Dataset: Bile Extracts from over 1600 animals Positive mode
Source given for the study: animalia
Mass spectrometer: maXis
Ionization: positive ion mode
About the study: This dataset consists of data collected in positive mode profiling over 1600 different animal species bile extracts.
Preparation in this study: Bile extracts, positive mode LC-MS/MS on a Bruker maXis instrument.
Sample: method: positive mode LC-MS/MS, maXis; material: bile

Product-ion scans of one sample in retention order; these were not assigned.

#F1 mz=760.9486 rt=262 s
strong (>30%): 464.281 465.283 522.286
medium (5-30%): 339.267 397.269 466.291 482.297 483.298 486.265 500.304 504.273 505.278 523.290 524.287

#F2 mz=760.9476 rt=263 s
strong (>30%): 464.281 522.286
medium (5-30%): 339.264 397.269 465.284 466.284 482.290 486.261 500.304 504.272 505.282 523.287 524.286
weak (<5%): 501.309

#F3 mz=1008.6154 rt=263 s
strong (>30%): 464.281 482.293 500.302 501.307 522.285
medium (5-30%): 465.285 466.285 467.285 483.297 484.292 502.305 523.287 999.605 1000.601

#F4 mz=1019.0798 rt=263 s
strong (>30%): 464.283 465.287 482.292 500.302 522.285
medium (5-30%): 462.257 466.282 483.296 501.304 502.307 504.276 523.292 999.604 1000.615

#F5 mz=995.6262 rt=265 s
strong (>30%): 464.281
medium (5-30%): 465.285 482.291 500.302
weak (<5%): 339.266 442.293 460.303

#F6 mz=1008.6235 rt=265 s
strong (>30%): 464.282 465.285 482.292 500.303 501.307 522.284
medium (5-30%): 466.284 467.280 483.293 502.302 504.282 523.289 999.602 1000.611

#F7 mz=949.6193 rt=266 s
strong (>30%): 464.281
medium (5-30%): 339.266 465.285 466.285 482.291 500.301
weak (<5%): 483.296

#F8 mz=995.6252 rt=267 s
strong (>30%): 464.281
medium (5-30%): 465.284 482.291 500.302
weak (<5%): 339.268

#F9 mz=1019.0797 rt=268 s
strong (>30%): 464.281 465.284 482.293 500.302 522.285
medium (5-30%): 466.282 483.297 501.309 502.296 517.358 523.290 999.605 1000.595
weak (<5%): 484.299

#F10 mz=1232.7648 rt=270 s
strong (>30%): 464.289 482.296 500.304 501.307 999.598
medium (5-30%): 448.299 465.295 466.306 483.292 502.295 963.613 965.586 1000.605 1001.609

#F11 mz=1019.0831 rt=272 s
strong (>30%): 412.284 430.296 464.280 466.318 500.305 522.283 523.290
medium (5-30%): 431.293 448.302 449.313 465.289 467.319 482.288 501.306

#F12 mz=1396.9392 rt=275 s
strong (>30%): 430.294 466.315
medium (5-30%): 412.283 431.298 448.305 449.309 467.320 468.318 931.626 932.633
weak (<5%): 413.285 933.640

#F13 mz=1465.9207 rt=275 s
strong (>30%): 464.283 466.315 467.318 482.293 500.303 965.614 966.618
medium (5-30%): 430.293 448.305 465.287 501.307 967.621 999.606 1000.604

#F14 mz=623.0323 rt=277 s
strong (>30%): 477.990 540.006 558.016 623.032
medium (5-30%): 289.942 331.953 351.960 393.970 413.976 414.298 415.972 455.986 475.995 541.010

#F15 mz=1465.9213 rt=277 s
strong (>30%): 464.283 466.315 482.292 500.303 501.307 965.614 966.619
medium (5-30%): 430.294 448.303 465.283 467.320 967.622 999.606 1000.605

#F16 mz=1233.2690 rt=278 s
strong (>30%): 464.281 466.316 482.293 500.301 501.308 999.606
medium (5-30%): 430.293 448.305 465.285 467.325 502.305 965.615 966.618 1000.612

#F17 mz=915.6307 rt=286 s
strong (>30%): 412.283 414.298 430.294 432.310
medium (5-30%): 337.252 339.266 413.286 415.302 431.298 433.312 446.289 448.304 464.299 466.315

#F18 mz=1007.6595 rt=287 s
strong (>30%): 448.304 502.297 503.302 504.311 520.308 522.323
medium (5-30%): 414.298 430.293 449.307 505.315 521.311 538.317 540.331 556.329

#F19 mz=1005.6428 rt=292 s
strong (>30%): 448.304 502.298 503.303 504.311 520.309
medium (5-30%): 412.285 413.285 414.299 430.295 505.314 521.306 522.320 538.317 556.330

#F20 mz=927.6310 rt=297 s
strong (>30%): 444.309 462.321
medium (5-30%): 339.267 412.284 430.294 431.293 445.312 446.315 448.303 463.324 480.330 481.334 486.322 504.332

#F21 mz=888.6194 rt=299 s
strong (>30%): 429.298 444.309 445.312 462.318
medium (5-30%): 339.268 355.262 411.287 412.286 430.298 463.326 466.319 480.328 481.330 482.347

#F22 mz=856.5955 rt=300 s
strong (>30%): 414.297 432.309
medium (5-30%): 339.268 412.283 415.300 430.293 433.315
weak (<5%): 158.079 321.257 337.253 413.285 416.307 431.296 448.307

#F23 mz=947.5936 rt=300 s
strong (>30%): 414.297 464.281
medium (5-30%): 339.266 355.262 415.305 432.309 458.323 459.326 465.285 466.286 476.336 482.290 500.304
weak (<5%): 494.345

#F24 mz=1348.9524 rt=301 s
strong (>30%): 414.298 432.309 450.320
medium (5-30%): 415.302 433.312 448.304 451.324 899.636 900.640
weak (<5%): 434.316 452.327 901.642

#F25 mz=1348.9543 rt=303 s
strong (>30%): 414.298 432.309 433.313 450.320
medium (5-30%): 415.305 430.295 448.305 449.311 451.324 899.636 900.639
weak (<5%): 434.318 452.326 494.339

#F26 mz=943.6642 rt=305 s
strong (>30%): 414.298 458.325 459.329 476.334
medium (5-30%): 120.065 339.268 340.268 415.304 430.296 432.307 450.321 477.339 494.345 495.345

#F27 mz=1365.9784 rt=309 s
strong (>30%): 450.319
medium (5-30%): 414.298 432.309 433.314 451.322 464.334 465.339 472.302 899.635 900.639
weak (<5%): 415.301 452.326 901.644 921.617

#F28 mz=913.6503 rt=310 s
strong (>30%): 414.298 428.314 432.309 450.319
medium (5-30%): 339.266 415.301 429.317 433.312 446.323 447.328 451.322 464.334 465.339
weak (<5%): 430.319

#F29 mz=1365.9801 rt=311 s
strong (>30%): 450.319 464.335
medium (5-30%): 414.298 432.308 433.313 446.324 451.324 465.338 472.301 899.635 900.641
weak (<5%): 415.302 452.324 901.641

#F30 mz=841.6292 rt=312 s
strong (>30%): 356.292 414.297
medium (5-30%): 339.268 357.296 374.303 415.300 432.309 433.311 450.318
weak (<5%): 321.255 340.271 392.311 416.307 451.323

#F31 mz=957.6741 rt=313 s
strong (>30%): 414.298 452.314 454.329 455.332 470.324 472.340
medium (5-30%): 415.301 432.309 450.319 453.317 471.328 473.343 488.335 490.349

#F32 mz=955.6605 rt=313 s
strong (>30%): 414.298 452.314 470.324 471.327
medium (5-30%): 253.193 415.301 432.308 450.319 453.317 454.327 472.338 488.334 489.339 506.345

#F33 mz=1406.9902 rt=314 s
strong (>30%): 450.319 470.324 488.335 506.346 507.349 955.662
medium (5-30%): 414.299 432.309 451.323 452.316 471.329 489.338 956.665 957.670

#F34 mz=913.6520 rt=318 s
strong (>30%): 414.298 428.314 432.309 450.319
medium (5-30%): 339.266 415.302 429.318 433.314 446.325 447.327 451.325 464.335 465.336
weak (<5%): 321.255

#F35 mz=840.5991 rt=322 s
strong (>30%): 414.298 415.302
medium (5-30%): 339.269 432.308 433.305 450.323
weak (<5%): 321.259 340.267 356.295 416.304

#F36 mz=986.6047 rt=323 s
strong (>30%): 414.298
medium (5-30%): 339.267 415.302 432.309 433.313 450.320
weak (<5%): 416.304 451.322 459.345 468.306 472.302 504.312 506.329

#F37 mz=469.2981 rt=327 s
strong (>30%): 184.073 414.299 415.301
medium (5-30%): 104.107 161.134 215.178 229.191 321.257 339.267 340.272 397.270 412.281 416.308 454.288

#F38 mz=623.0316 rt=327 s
strong (>30%): 477.991 540.005 623.033
medium (5-30%): 289.943 290.932 331.956 351.961 393.967 413.978 415.972 455.987 475.996 541.009 558.011

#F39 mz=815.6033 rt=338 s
strong (>30%): 369.277 387.287
medium (5-30%): 337.252 370.281 388.291
weak (<5%): 319.242 357.277 371.285

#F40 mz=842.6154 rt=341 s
strong (>30%): 414.299
medium (5-30%): 339.268 415.303 432.309 450.320
weak (<5%): 321.256 395.295 416.305 433.313

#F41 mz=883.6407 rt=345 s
strong (>30%): 414.299
medium (5-30%): 339.265 415.302 416.311 432.309 433.312 450.319
weak (<5%): 417.318 451.325

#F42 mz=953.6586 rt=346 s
strong (>30%): 184.072 520.337
medium (5-30%): 104.107 361.273 414.300 428.315 454.326 459.241 502.307 518.321 519.324 521.342
weak (<5%): 415.307 522.344

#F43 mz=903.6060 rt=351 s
strong (>30%): 313.272 436.280 454.290
medium (5-30%): 216.063 282.276 314.275 393.238 414.298 415.302 437.281 455.294 472.299
weak (<5%): 432.307 450.320

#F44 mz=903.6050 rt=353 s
strong (>30%): 313.273 414.292 454.291
medium (5-30%): 314.277 339.269 393.242 408.319 415.303 436.282 437.285 454.216 455.296 496.327 497.343

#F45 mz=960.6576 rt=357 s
strong (>30%): 184.073 496.337
medium (5-30%): 104.106 327.077 456.346 478.327 497.341 512.336 514.347
weak (<5%): 328.080 414.296 457.349 474.360 639.354

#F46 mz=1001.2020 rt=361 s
strong (>30%): 349.058 522.353
medium (5-30%): 104.106 184.073 350.062 523.357
weak (<5%): 367.067 482.360 504.345 524.359 544.337

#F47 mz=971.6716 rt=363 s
strong (>30%): 522.353
medium (5-30%): 104.106 184.072 504.344 523.356 524.360

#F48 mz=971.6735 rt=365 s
strong (>30%): 184.073 522.354
medium (5-30%): 104.106 472.304 504.342 518.319 523.357
weak (<5%): 414.298 496.337 524.360

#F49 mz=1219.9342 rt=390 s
strong (>30%): 371.293
medium (5-30%): 372.296 389.303 390.307 407.313
weak (<5%): 339.267 373.299

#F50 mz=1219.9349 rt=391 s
strong (>30%): 371.292
medium (5-30%): 372.295 389.302 390.305 407.313
weak (<5%): 339.268

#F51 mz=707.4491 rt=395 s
strong (>30%): 301.139
medium (5-30%): 184.074 302.145 427.280 429.297 430.301
weak (<5%): 428.287

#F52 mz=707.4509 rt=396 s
strong (>30%): 301.139
medium (5-30%): 184.074 302.142 427.281 429.296 430.298

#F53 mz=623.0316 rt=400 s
strong (>30%): 265.007 283.018 341.303 443.251 477.989 540.006 558.019 623.035
medium (5-30%): 331.953 393.970 413.975 455.985 461.260 475.998

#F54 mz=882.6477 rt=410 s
strong (>30%): 379.300 414.301
medium (5-30%): 251.182 253.195 321.257 339.266 361.286 362.291 380.306 397.312 398.314 412.288 415.299 432.310

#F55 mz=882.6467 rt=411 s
strong (>30%): 414.299 415.303
medium (5-30%): 339.266 340.264 361.286 379.303 397.309 414.207 432.308 433.301 472.300 473.311 845.602
weak (<5%): 401.268

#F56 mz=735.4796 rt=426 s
strong (>30%): 184.073 301.139 457.328
medium (5-30%): 185.079 186.081 299.193 301.068 302.146 319.148 331.214 403.282 455.288 455.315 458.332

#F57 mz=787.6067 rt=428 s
strong (>30%): 184.072 457.328
medium (5-30%): 353.265 455.315 458.332 459.342 475.340
weak (<5%): 354.267 456.313

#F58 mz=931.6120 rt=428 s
strong (>30%): 414.297 464.282 465.285
medium (5-30%): 339.268 415.300 432.309 466.283 482.294 877.573 878.586 895.590 913.598 914.605 931.612

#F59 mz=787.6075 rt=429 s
strong (>30%): 184.072 457.330
medium (5-30%): 353.268 455.328 458.328 459.338 475.340
weak (<5%): 185.076 221.113 351.247 353.178 429.303 476.348 509.271

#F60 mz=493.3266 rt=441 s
strong (>30%): 493.325
medium (5-30%): 184.073
weak (<5%): 95.090 104.106 119.072 124.958 124.984 133.103 201.155 240.091 313.272 464.310 478.328 491.338
